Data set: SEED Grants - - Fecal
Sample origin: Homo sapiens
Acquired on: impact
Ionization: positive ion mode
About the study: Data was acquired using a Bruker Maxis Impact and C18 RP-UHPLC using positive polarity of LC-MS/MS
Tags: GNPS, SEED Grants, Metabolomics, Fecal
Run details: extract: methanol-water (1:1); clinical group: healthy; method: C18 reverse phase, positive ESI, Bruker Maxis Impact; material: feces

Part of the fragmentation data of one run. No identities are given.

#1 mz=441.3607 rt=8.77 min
m/z,I %
441.361,100
438.352,5
439.372,4
90.977,3
425.345,3
184.892,3
109.105,2

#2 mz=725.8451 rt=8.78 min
m/z,I %
725.843,100
723.488,11
409.274,6
438.294,4
467.816,4
226.956,3
380.252,3
525.351,3
722.456,3
621.431,3
389.253,3
252.879,3
133.089,2
184.076,2

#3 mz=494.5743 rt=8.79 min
m/z,I %
494.573,100
90.979,11
158.966,8
226.954,6
492.557,5

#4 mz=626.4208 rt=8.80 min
m/z,I %
623.041,100
624.042,23
541.015,10
626.422,7
623.421,4
622.035,4
559.022,3
542.018,3
437.346,3
478.993,3
540.013,2
477.007,2

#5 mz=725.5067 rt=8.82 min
m/z,I %
725.509,100
723.517,9
447.296,6
320.869,6
722.501,5
467.320,5
496.343,5
438.294,5
679.471,4
186.123,4
380.249,4
226.958,4
331.213,4
175.134,4

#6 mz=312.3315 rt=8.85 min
m/z,I %
312.331,100
149.062,20
88.077,10
105.033,8
184.893,5

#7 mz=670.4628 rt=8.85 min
m/z,I %
670.464,100
667.525,15
667.453,8
668.519,6
459.329,6
668.473,5
667.081,4
667.893,4
633.426,3
667.961,3
143.111,3
117.093,3
445.281,2
233.077,2

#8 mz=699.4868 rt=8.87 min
m/z,I %
699.488,100
697.465,9
349.187,9
226.956,8
697.978,7
696.461,6
311.298,4
401.231,3
696.965,3
261.114,3
158.967,3
696.520,3
679.470,2
175.138,2

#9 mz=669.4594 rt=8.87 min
m/z,I %
669.458,100
667.511,21
666.505,18
667.453,17
622.039,9
666.463,9
667.088,9
666.758,8
143.110,7
226.955,6
666.960,5
667.908,4
622.729,4
569.320,3

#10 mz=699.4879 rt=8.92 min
m/z,I %
699.488,100
226.955,2
117.094,2
697.474,2
696.469,1
505.342,1
349.188,1
679.469,1
447.297,1
389.257,1
696.968,1
311.299,1
175.136,1
697.966,1

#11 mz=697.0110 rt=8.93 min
m/z,I %
695.477,100
693.473,66
117.093,60
175.137,51
505.346,49
563.385,47
447.301,46
157.107,46
694.490,44
186.127,38
621.421,36
331.216,34
226.956,29
389.256,28

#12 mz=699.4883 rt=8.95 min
m/z,I %
699.488,100
117.094,1
697.473,1
389.256,1
226.955,1
505.345,1
175.137,1
447.300,1
696.478,1
621.430,1
349.192,1
563.385,1
448.304,1

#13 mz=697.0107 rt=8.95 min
m/z,I %
694.464,100
693.465,96
695.474,77
389.259,61
447.299,44
505.346,41
175.136,35
117.094,29
621.428,28
226.955,28
506.355,24
563.383,24
679.467,22
331.214,21

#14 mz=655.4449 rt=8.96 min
m/z,I %
655.443,100
653.443,30
653.944,23
337.110,18
338.110,17
652.436,16
305.160,13
632.939,11
339.116,8
652.938,8
184.078,4
252.878,4
632.432,4
504.325,4

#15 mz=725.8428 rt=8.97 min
m/z,I %
725.844,100
467.317,4
723.499,4
447.300,3
679.470,3
409.269,3
467.816,3
496.334,3
621.433,3
438.298,2
175.137,2
389.257,2
563.375,2
496.843,2

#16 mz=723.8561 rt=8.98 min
m/z,I %
438.295,100
721.501,85
409.270,49
563.384,44
467.312,43
380.250,40
447.300,35
496.336,33
525.361,33
157.125,31
175.137,31
438.803,31
380.756,29
720.482,28

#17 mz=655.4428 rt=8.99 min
m/z,I %
655.442,100
653.444,83
653.937,53
652.445,45
338.114,45
305.159,38
337.111,26
652.947,25
184.888,14
346.792,12
133.088,11
619.944,11
226.956,11
619.438,10

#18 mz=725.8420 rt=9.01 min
m/z,I %
725.843,100
438.297,4
467.317,4
496.339,4
723.499,4
409.273,3
380.255,3
447.302,3
389.257,3
525.359,3
117.093,2
679.467,2
505.343,2
525.860,2

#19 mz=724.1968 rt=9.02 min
m/z,I %
721.492,100
438.295,86
563.387,81
679.469,80
621.428,68
467.320,68
409.274,67
722.531,66
722.491,65
438.794,59
380.253,55
496.338,55
447.305,54
186.129,49

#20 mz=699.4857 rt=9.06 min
m/z,I %
699.486,100
226.955,10
697.481,7
696.473,6
696.966,4
697.968,3
158.968,2
117.091,2
662.450,2
401.235,2
349.191,2
609.468,2
197.158,2
90.977,2

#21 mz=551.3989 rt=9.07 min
m/z,I %
551.399,100
549.384,33
341.311,4

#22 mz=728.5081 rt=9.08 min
m/z,I %
725.841,100
725.508,78
726.177,67
728.508,44
726.512,34
726.847,13
724.977,7

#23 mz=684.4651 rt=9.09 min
m/z,I %
684.463,100
680.951,33
681.451,25
682.469,12
681.957,8
682.954,5
680.458,5
661.456,4
158.967,4
366.148,4
387.238,4

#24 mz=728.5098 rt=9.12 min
m/z,I %
728.508,100
725.842,78
725.508,69
726.177,56
726.511,28
726.846,10
724.978,5

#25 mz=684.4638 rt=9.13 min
m/z,I %
684.462,100
680.953,22
681.456,17
681.953,6
682.957,5
661.963,5
661.455,5
682.457,4
682.547,3
87.044,3
158.963,2
682.345,2

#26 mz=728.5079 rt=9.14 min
m/z,I %
728.509,100
725.843,48
725.508,43
726.177,35
726.512,17
726.844,7
724.978,2
447.297,1
175.134,1
621.428,1
563.384,1

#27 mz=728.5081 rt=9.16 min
m/z,I %
728.508,100
725.842,38
725.508,34
726.177,29
726.511,14
726.845,5
447.298,2
505.340,1
389.259,1
117.092,1
724.979,1
621.426,1
175.136,1
725.736,1

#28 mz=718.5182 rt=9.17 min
m/z,I %
447.298,100
389.256,75
117.093,69
505.342,63
679.471,62
175.136,59
306.284,50
563.383,48
621.425,48
409.274,47
331.213,43
467.317,43
496.334,42
715.538,42

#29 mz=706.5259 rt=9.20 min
m/z,I %
226.954,100
703.468,46
703.528,46
158.967,34
702.971,33
704.543,31
108.089,30
117.094,29
365.146,23
233.178,22
137.109,22
175.135,22
704.493,18
337.113,17

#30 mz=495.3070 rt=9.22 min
m/z,I %
495.307,100
158.968,3
90.979,3
226.955,2
184.894,1
242.286,1
492.565,1
493.353,1
493.670,1

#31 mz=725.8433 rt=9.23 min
m/z,I %
725.843,100
438.292,3
505.337,3
447.297,3
467.314,3
679.471,3
380.252,2
563.386,2
389.256,2
621.429,2
496.338,2
409.274,2
115.077,2
525.359,2

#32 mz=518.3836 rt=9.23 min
m/z,I %
361.198,100
417.261,49
473.324,23
362.202,21
305.135,20
418.264,14
474.327,10
249.072,5
451.382,4
306.139,4
363.202,2

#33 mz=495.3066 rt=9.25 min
m/z,I %
495.306,100
158.968,5
226.955,4
242.287,2
90.979,2
184.893,2
270.322,1
85.103,1
362.197,1
252.883,1
493.671,1
493.336,1
492.546,1

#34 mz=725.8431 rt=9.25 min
m/z,I %
725.843,100
723.404,4
467.316,3
409.275,3
438.297,3
380.254,2
496.337,2
679.467,2
117.093,2
447.298,2
621.429,2
389.257,2
505.339,2
554.382,2

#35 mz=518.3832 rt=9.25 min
m/z,I %
361.199,100
417.261,58
305.135,26
362.198,25
473.323,24
418.266,15
451.383,7
474.325,7
306.139,5
184.894,3
419.267,3
249.069,3
363.202,3

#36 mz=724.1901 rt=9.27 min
m/z,I %
496.337,100
467.318,75
438.295,73
409.273,67
447.298,63
679.472,61
721.502,57
389.257,54
505.343,52
621.426,49
525.354,49
186.127,46
467.823,42
313.204,40

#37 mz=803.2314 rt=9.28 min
m/z,I %
803.233,100
226.955,9
800.596,6
799.592,5
801.618,4
801.554,4
186.131,4
447.308,3
496.342,3
801.031,3
438.304,3
525.362,3
467.810,2
795.554,2

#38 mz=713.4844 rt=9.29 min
m/z,I %
713.486,100
117.093,15
467.317,14
447.294,12
306.282,11
496.341,11
175.134,11
438.294,10
505.343,9
115.077,9
711.547,9
710.472,9
108.088,8
621.425,8

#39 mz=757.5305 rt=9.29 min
m/z,I %
757.530,100
755.569,4
226.956,4
755.514,3
754.501,3
117.094,2
447.297,2
216.924,2
505.344,2
754.997,2
186.130,2
737.518,1
621.424,1
725.493,1

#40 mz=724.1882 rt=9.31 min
m/z,I %
438.293,100
496.338,91
679.468,70
467.314,68
447.302,66
563.380,57
621.425,57
409.269,57
117.093,54
721.499,54
525.361,52
380.252,51
438.797,51
496.837,49

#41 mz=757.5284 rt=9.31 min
m/z,I %
757.530,100
755.564,2
505.341,2
226.957,1
447.299,1
389.251,1
621.435,1
755.512,1
563.383,1
754.511,1
117.092,1
175.135,1
184.076,1
679.476,1

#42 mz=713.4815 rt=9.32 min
m/z,I %
713.484,100
117.093,15
306.281,10
438.297,9
447.299,9
389.256,8
175.135,8
711.540,7
409.270,7
709.984,7
467.314,7
711.492,6
525.358,6
505.341,6

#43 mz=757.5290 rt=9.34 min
m/z,I %
757.529,100
563.383,1
505.341,1
447.300,1
186.127,1
226.954,1
389.259,1
117.094,1
755.566,1
621.427,1
679.475,1
175.136,1
157.106,1
737.517,1

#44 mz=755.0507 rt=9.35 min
m/z,I %
447.297,100
117.093,87
751.523,81
505.345,66
389.257,62
621.420,62
215.148,60
186.127,59
752.533,54
563.386,54
753.522,48
737.509,47
679.464,45
226.953,42

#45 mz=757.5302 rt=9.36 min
m/z,I %
757.530,100
563.383,1
447.298,1
505.341,1
389.258,1
175.137,1
621.425,1
186.128,1
117.092,1
755.568,1
737.507,1
622.435,1
679.468,1
226.956,1

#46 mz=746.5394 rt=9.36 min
m/z,I %
725.841,100
725.509,93
726.176,68
726.507,28
389.255,21
743.571,20
117.093,18
621.425,17
505.344,16
563.381,14
447.296,13
744.855,11
744.575,11
726.850,10

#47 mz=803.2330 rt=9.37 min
m/z,I %
803.232,100
226.952,7
467.315,5
801.606,5
525.358,4
447.300,4
799.585,3
554.383,3
496.334,3
438.304,3
757.520,2
505.347,2
737.512,2
351.234,2

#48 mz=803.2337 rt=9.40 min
m/z,I %
803.234,100
226.956,9
801.562,5
438.297,4
757.533,4
186.126,4
496.337,4
801.479,3
799.600,3
725.515,3
467.316,3
679.469,3
525.863,3
117.093,3

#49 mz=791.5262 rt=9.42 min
m/z,I %
757.532,100
758.034,86
758.531,46
759.033,17
226.954,10
756.522,9
757.024,7
787.597,6
788.598,6
605.558,6
789.570,5
117.092,5
791.535,5
175.137,5

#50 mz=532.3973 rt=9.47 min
m/z,I %
375.212,100
532.398,94
431.278,84
226.956,46
487.341,45
158.967,41
376.220,33
90.978,29
432.282,22
319.149,21
184.892,20
488.347,15
135.006,14
530.338,13

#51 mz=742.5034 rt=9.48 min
m/z,I %
742.507,100
725.506,22
725.846,15
226.955,12
739.580,8
740.573,6
740.514,6
739.515,5
726.177,5
265.964,4
158.965,4
739.707,4
117.094,3
505.347,3

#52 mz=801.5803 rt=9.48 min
m/z,I %
226.954,100
467.312,48
799.599,47
525.354,47
158.966,32
496.338,32
799.547,30
438.295,29
798.603,28
117.094,27
438.794,26
725.837,25
554.387,25
362.924,25

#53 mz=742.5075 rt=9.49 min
m/z,I %
742.507,100
725.508,17
725.839,10
739.526,7
739.573,7
740.576,5
265.966,5
226.955,4
158.968,4
719.516,3
739.898,3
726.169,3
739.693,3
740.009,3

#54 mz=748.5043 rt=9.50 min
m/z,I %
725.507,100
725.843,97
726.177,54
726.513,32
745.193,21
726.847,18
744.856,17
745.529,15
745.857,7
226.953,5
727.169,4
200.955,4
744.512,4
746.557,3

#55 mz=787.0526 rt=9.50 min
m/z,I %
787.051,100
783.600,5
226.954,3
784.605,2
783.884,2
233.180,2
621.428,2
679.470,2
175.135,1
563.378,1
186.129,1
115.077,1
505.339,1
389.260,1

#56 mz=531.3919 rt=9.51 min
m/z,I %
531.393,100
158.967,14
90.977,13
226.955,10
529.375,6
375.213,6
129.990,6
184.892,4
200.954,4
431.278,4

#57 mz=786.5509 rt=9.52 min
m/z,I %
786.550,100
783.604,2
447.296,2
505.337,2
389.259,2
175.137,1
563.387,1
679.466,1
186.127,1
117.093,1
226.955,1
783.547,1
621.429,1
233.177,1

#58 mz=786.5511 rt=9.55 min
m/z,I %
786.551,100
505.344,1
447.297,1
563.386,1
117.093,1
621.422,1
389.254,1
175.135,1
783.609,1
157.106,1
226.955,1
784.601,1
737.517,1
186.127,1

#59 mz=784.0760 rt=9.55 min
m/z,I %
725.842,100
505.340,83
725.510,77
447.298,68
563.387,65
621.425,51
389.255,51
726.179,49
117.093,47
175.135,47
679.467,47
737.506,43
226.954,40
186.128,36

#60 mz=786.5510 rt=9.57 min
m/z,I %
786.552,100
447.301,1
563.385,1
505.343,1
621.429,1
175.135,1
679.469,1
389.257,1
117.092,1
737.507,1
783.602,1
186.128,1
622.431,1
